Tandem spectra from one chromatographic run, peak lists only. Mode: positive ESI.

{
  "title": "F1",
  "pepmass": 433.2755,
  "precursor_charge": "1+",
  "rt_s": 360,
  "mz": [107.048,433.275],
  "y": [1,100]
}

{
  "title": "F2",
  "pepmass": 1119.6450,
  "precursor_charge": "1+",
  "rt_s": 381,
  "mz": [58.075,62.019,66.961,70.020,71.045,84.971,86.878,105.137,109.933,142.013,196.076,264.110,330.998,337.289,342.137,432.102,493.260,494.257,501.097,533.291,551.302,552.305,576.600,591.334,592.333,609.342,610.343,649.370,667.389,733.984,808.625,869.931,1119.644],
  "y": [2,3,3,2,2,3,2,2,2,3,3,2,2,3,3,2,17,4,4,14,41,10,2,20,7,31,11,7,12,3,3,3,100]
}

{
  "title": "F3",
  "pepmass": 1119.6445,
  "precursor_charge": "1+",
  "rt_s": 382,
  "mz": [116.850,116.950,118.948,127.146,134.014,152.020,155.044,168.991,201.099,207.903,227.847,281.778,291.119,370.084,422.444,464.188,493.259,530.941,533.288,534.287,551.301,552.302,591.329,592.328,609.344,610.344,649.364,650.375,667.376,670.826,1119.643],
  "y": [2,4,3,3,3,2,3,3,2,2,3,3,2,2,3,2,17,3,13,5,41,14,19,9,30,11,8,4,5,3,100]
}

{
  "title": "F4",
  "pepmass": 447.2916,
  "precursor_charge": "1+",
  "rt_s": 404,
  "mz": [446.279,447.290],
  "y": [58,100]
}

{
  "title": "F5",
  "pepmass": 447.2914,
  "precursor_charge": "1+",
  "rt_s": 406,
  "mz": [446.279,447.292],
  "y": [49,100]
}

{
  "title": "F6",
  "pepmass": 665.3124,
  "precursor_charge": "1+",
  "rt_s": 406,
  "mz": [54.974,54.977,87.933,89.059,93.086,121.101,124.998,139.111,147.874,149.989,186.103,222.794,276.717,338.755,416.935,425.382,450.547,457.281,545.363,651.711,665.305],
  "y": [1,1,1,2,1,1,2,1,1,1,1,1,1,1,1,1,1,1,37,1,100]
}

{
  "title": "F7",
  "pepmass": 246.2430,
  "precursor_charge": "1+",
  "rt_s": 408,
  "mz": [106.086,228.231,246.242],
  "y": [1,2,100]
}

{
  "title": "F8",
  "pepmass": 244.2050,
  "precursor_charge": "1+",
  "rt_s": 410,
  "mz": [243.091,243.184,244.030,244.113,244.205],
  "y": [1,1,22,11,100]
}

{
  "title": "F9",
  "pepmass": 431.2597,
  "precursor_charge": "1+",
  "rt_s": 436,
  "mz": [431.259],
  "y": [100]
}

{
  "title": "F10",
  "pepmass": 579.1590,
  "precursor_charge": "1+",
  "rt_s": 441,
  "mz": [62.996,65.063,73.055,73.893,73.897,87.983,163.075,165.190,170.950,174.875,203.800,207.908,279.097,301.074,319.085,474.380,499.215,561.354],
  "y": [7,7,8,7,7,8,7,7,9,8,9,7,23,100,14,9,8,23]
}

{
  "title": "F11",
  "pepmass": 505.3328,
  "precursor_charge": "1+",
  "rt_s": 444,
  "mz": [504.320,505.331],
  "y": [32,100]
}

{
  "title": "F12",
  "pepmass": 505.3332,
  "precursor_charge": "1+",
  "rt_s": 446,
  "mz": [504.321,505.331],
  "y": [33,100]
}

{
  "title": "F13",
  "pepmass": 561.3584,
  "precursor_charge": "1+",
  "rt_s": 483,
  "mz": [270.550,561.359],
  "y": [1,100]
}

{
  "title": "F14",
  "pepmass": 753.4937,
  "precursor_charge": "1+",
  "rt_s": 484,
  "mz": [753.494],
  "y": [100]
}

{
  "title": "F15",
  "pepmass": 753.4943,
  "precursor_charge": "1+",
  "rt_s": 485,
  "mz": [753.494],
  "y": [100]
}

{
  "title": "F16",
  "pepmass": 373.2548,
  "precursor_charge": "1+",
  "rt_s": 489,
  "mz": [205.050,328.283,373.254],
  "y": [1,1,100]
}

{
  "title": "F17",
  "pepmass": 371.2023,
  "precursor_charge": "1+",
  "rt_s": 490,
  "mz": [371.203,371.238],
  "y": [100,11]
}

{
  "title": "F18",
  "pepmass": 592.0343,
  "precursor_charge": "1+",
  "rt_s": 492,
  "mz": [55.053,67.003,70.009,96.080,127.123,144.048,148.152,164.935,204.138,224.142,257.308,258.125,260.121,354.138,372.148,373.151,374.145,403.225,411.979,429.994,447.287,452.072,454.071,519.312,520.313,574.018,592.035],
  "y": [3,3,2,8,3,3,2,3,3,3,3,22,7,6,100,10,39,4,4,5,5,5,8,50,12,7,38]
}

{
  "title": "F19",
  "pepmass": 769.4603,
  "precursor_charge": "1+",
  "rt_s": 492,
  "mz": [101.894,145.156,152.020,233.958,257.820,264.055,358.060,691.426,692.418,709.446,710.438,751.442,769.463],
  "y": [3,3,3,3,3,3,3,5,5,14,7,5,100]
}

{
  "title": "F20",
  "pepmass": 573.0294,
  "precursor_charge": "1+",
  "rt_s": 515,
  "mz": [98.984,124.999,143.010,169.025,201.007,245.033,247.031,267.002,343.010,345.008],
  "y": [3,88,6,100,6,13,4,24,13,4]
}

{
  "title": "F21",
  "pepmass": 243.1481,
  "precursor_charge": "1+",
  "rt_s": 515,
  "mz": [105.033,109.101,137.132,159.116,173.096,173.133,183.081,183.117,187.112,187.148,197.096,197.132,201.089,201.126,209.038,215.070,215.104,215.143,220.032,225.091,225.126,225.163,228.078,233.040,241.028,243.149],
  "y": [1,1,1,1,1,1,1,1,1,1,1,1,1,1,1,1,1,1,1,1,2,1,1,1,1,100]
}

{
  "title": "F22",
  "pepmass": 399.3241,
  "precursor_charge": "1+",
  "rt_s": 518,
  "mz": [81.070,95.085,107.084,109.100,125.095,135.116,161.131,181.121,210.009,217.194,255.210,256.212,285.255,325.251,381.314,382.315,383.997,399.321],
  "y": [2,5,2,4,3,2,4,4,6,12,50,4,3,2,19,3,3,100]
}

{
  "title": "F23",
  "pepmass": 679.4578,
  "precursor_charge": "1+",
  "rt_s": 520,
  "mz": [679.457],
  "y": [100]
}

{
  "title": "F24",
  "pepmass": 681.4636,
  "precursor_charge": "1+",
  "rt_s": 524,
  "mz": [680.461,681.463,681.609],
  "y": [41,100,3]
}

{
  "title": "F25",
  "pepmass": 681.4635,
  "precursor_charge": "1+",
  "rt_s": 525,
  "mz": [680.460,681.463],
  "y": [42,100]
}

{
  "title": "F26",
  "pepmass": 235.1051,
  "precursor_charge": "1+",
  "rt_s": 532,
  "mz": [111.053,151.038,152.042,235.105],
  "y": [23,57,3,100]
}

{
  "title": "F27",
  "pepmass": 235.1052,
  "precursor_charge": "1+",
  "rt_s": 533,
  "mz": [111.053,151.038,152.042,235.105],
  "y": [18,47,1,100]
}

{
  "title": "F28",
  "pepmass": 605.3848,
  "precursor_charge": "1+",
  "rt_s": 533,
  "mz": [605.384],
  "y": [100]
}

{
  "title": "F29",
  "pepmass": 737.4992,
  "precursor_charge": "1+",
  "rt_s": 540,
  "mz": [737.499,737.662],
  "y": [100,3]
}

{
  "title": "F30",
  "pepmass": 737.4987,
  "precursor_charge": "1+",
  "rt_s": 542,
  "mz": [737.499,737.613,737.661],
  "y": [100,4,3]
}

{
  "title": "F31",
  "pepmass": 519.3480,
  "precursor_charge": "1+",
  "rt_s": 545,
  "mz": [104.106,184.072,502.326,519.347],
  "y": [4,12,1,100]
}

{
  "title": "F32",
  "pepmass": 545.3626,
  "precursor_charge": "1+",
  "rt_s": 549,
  "mz": [503.317,545.364],
  "y": [1,100]
}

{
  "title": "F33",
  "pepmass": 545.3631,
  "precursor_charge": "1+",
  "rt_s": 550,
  "mz": [503.316,545.363],
  "y": [1,100]
}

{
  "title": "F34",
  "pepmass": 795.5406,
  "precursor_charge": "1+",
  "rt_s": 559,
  "mz": [795.540,795.669,795.722],
  "y": [100,3,3]
}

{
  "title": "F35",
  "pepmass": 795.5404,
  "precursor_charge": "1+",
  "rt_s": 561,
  "mz": [795.540],
  "y": [100]
}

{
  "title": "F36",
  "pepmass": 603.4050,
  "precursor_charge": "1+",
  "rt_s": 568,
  "mz": [561.359,603.406],
  "y": [1,100]
}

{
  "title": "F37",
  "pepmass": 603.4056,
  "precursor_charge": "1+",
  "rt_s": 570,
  "mz": [561.354,603.405],
  "y": [1,100]
}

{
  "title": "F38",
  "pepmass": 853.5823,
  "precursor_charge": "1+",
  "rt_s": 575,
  "mz": [853.582,853.722,853.786],
  "y": [100,4,4]
}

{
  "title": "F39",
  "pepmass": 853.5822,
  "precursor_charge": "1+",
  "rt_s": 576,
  "mz": [853.581,853.720,853.786],
  "y": [100,4,4]
}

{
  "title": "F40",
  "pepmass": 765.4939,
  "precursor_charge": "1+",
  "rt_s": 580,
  "mz": [765.493],
  "y": [100]
}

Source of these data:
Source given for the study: environmental samples
Acquired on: LTQ Orbitrap Elite
Material: sea spray aerosol on filter
Data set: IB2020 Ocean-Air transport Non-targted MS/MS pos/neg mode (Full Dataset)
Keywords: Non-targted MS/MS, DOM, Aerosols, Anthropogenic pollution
